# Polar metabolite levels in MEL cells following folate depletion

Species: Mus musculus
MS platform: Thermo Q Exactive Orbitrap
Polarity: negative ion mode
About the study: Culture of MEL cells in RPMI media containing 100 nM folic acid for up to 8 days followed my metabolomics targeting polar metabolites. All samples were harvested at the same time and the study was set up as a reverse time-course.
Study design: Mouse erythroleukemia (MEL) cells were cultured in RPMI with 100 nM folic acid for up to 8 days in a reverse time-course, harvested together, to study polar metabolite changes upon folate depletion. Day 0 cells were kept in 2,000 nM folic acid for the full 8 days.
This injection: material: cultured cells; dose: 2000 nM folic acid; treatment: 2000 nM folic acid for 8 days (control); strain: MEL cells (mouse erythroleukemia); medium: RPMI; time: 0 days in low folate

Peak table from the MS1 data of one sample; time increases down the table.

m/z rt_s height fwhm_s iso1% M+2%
88.988 389 3.5e5 37 - -
129.025 389 1.8e5 20 - -
306.052 389 1.6e5 29 - -
88.997 389 1.3e5 19 - -
256.992 389 1.3e5 20 - -
306.065 389 1.0e5 35 - -
156.054 389 1.0e5 17 - -
191.029 389 8.8e4 26 - -
463.055 389 7.2e4 27 - -
308.052 389 6.6e4 30 - -
384.098 389 6.2e4 30 - -
156.944 389 6.1e4 30 - -
354.962 389 5.5e4 13 - -
279.233 389 5.4e4 19 - -
131.026 389 4.7e4 59 - -
187.049 391 5.1e5 58 12 -
89.030 391 9.0e4 29 - -
153.055 391 9.0e4 19 - -
154.015 391 8.4e4 40 - -
211.009 391 8.4e4 40 - -
127.004 391 8.2e4 9 - -
130.051 391 5.8e4 52 - -
352.214 391 5.7e4 52 - -
263.017 391 5.7e4 32 - -
213.187 391 5.4e4 20 - -
169.088 391 4.9e4 43 - -
304.049 391 4.4e4 14 - -
235.035 392 1.8e5 67 - -
89.053 392 1.4e5 26 - -
270.977 392 1.1e5 38 - -
280.105 392 7.4e4 14 - -
429.153 392 6.0e4 36 - -
251.018 392 5.4e4 45 - -
220.083 393 7.9e4 22 - -
207.052 393 7.7e4 79 - -
248.974 393 5.9e4 118 - -
405.030 393 5.1e4 25 - -
91.745 393 3.0e4 14 - -
127.052 393 2.8e4 29 - -
133.032 395 9.6e4 32 - -
208.047 395 6.0e4 37 - -
100.041 395 5.9e4 23 - -
207.014 395 5.7e4 19 - -
211.098 395 4.9e4 23 - -
179.057 395 4.6e4 14 - -
187.034 396 1.1e5 13 - -
213.016 396 6.3e4 33 - -
211.023 396 5.7e4 48 - -
469.011 396 4.9e4 16 - -
386.036 396 4.7e4 13 - -
239.130 396 3.5e4 29 - -
221.082 396 3.5e4 7 - -
186.974 396 2.8e4 10 - -
113.036 398 5.4e4 41 - -
144.067 398 5.0e4 51 - -
217.053 398 4.3e4 26 - -
187.129 398 3.9e4 19 - -
99.020 398 3.5e4 9 - -
396.350 398 3.3e4 26 - -
171.028 399 6.0e4 23 - -
283.079 399 5.9e4 16 - -
297.244 399 3.3e4 25 - -
125.900 401 1.5e5 33 - -
210.973 401 4.3e4 17 - -
89.036 401 3.4e4 9 - -
114.056 401 3.3e4 23 - -
242.177 401 3.2e4 25 - -
124.052 401 2.5e4 22 - -
222.099 402 1.9e5 17 - -
89.048 402 8.9e4 15 - -
191.010 402 6.7e4 20 - -
459.328 402 4.0e4 31 - -
128.981 402 3.7e4 23 - -
161.013 402 3.3e4 10 - -
205.160 402 3.1e4 22 - -
156.002 404 9.8e4 71 - -
125.036 404 5.1e4 24 - -
150.002 404 4.1e4 17 - -
94.983 404 3.5e4 13 - -
183.103 404 3.3e4 16 - -
213.150 404 3.2e4 23 - -
213.078 404 3.0e4 22 - -
207.015 405 4.9e4 13 - -
250.040 405 4.8e4 9 - -
347.038 405 4.1e4 9 - -
187.098 405 4.0e4 25 - -
219.015 405 3.6e4 9 - -
269.213 407 4.4e4 30 - -
140.036 407 3.7e4 20 - -
273.024 407 2.7e4 16 - -
203.835 407 2.6e4 19 - -
234.984 408 7.6e4 37 - -
204.971 408 3.5e4 20 - -
210.034 408 3.3e4 20 - -
135.971 409 3.1e5 22 - -
117.005 409 9.1e4 56 - -
129.025 409 8.7e4 26 - -
129.015 409 6.9e4 12 - -
277.182 409 3.9e4 13 - -
127.040 409 3.3e4 18 - -
